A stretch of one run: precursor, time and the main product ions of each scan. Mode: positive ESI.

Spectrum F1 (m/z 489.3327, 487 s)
81.0723:33 149.0993:15 161.1388:23 165.0970:33 206.0877:16 338.3630:18 377.2055:35 428.3654:20 449.3513:34 450.3593:17 473.3752:16 486.3746:21 487.3582:28 489.3337:999

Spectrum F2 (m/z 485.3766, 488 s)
119.0910:116 129.0960:450 130.0950:92 485.3727:999

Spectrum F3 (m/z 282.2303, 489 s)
121.1062:36 134.1009:684 210.1335:97 211.1414:117 282.2294:999

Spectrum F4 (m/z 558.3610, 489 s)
105.0741:24 119.0914:37 121.0687:37 124.9424:57 167.9859:23 185.9949:91 187.1518:22 193.1999:26 265.1808:25 540.4273:25 555.4721:27 556.3654:97 558.3589:999

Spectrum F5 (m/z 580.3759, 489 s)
140.0760:67 145.1053:79 163.1536:62 164.0144:63 235.1785:52 278.2285:57 460.2580:218 462.2639:54 465.3835:55 559.4873:68 577.3867:86 578.4297:72 580.3735:999

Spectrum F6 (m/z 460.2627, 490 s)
119.0925:63 121.1073:51 133.1054:51 135.1196:120 165.0959:73 183.1183:58 369.3585:102 401.2785:159 402.2867:73 428.4132:77 460.2622:999

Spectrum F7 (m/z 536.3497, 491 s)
83.0891:85 109.1053:208 120.9699:755 135.1237:134 142.0336:210 159.1210:155 161.1366:106 164.0134:999 175.1529:107 281.2330:113 282.2909:159 311.2293:98 311.2842:93 533.3674:111 534.4836:83 536.3473:912

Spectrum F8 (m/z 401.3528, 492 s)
81.0729:14 83.0888:13 109.0687:35 121.0686:19 123.1211:13 135.0853:14 137.0645:999 138.0676:81 145.1077:14 149.0994:49 151.0816:39 157.0705:12 163.0810:88 164.0817:14 177.0970:244 178.0988:20 191.1125:89 193.1210:20 399.3106:180

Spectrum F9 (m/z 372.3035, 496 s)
73.0498:65 87.0301:121 240.2762:999 241.2775:149 267.0049:84 268.0072:64 268.9855:50 281.0572:38 285.0217:66 286.0195:48 298.2833:57 299.0729:75 326.2992:55 372.3013:64

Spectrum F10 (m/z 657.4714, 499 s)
133.0918:14 309.2818:12 319.2331:10 595.1917:11 595.4528:22 596.4673:13 597.4634:39 598.4717:21 640.5505:27 654.4028:16 655.4307:12 657.4722:999

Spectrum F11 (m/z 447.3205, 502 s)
89.0602:193 127.0413:188 149.0999:181 165.0952:630 189.1332:240 444.3583:243 445.2844:999 445.4385:316 447.3174:994

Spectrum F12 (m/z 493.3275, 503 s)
111.0445:35 171.0673:35 191.1856:37 362.1944:53 418.2598:31 491.3847:56 493.3271:999

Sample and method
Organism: Homo sapiens
Mass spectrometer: maXis
Study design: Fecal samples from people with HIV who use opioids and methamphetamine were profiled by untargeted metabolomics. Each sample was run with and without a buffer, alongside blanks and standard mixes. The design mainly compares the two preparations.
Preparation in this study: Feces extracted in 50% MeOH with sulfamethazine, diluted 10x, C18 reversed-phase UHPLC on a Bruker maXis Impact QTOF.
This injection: material: feces; method: C18 RP-UHPLC, Bruker maXis Impact; treatment: with buffer; extract: 50% methanol; clinical group: HIV infection with opioid and methamphetamine addiction
Title: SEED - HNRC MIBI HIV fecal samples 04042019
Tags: CMI, SEED, HIV, fecal, Human
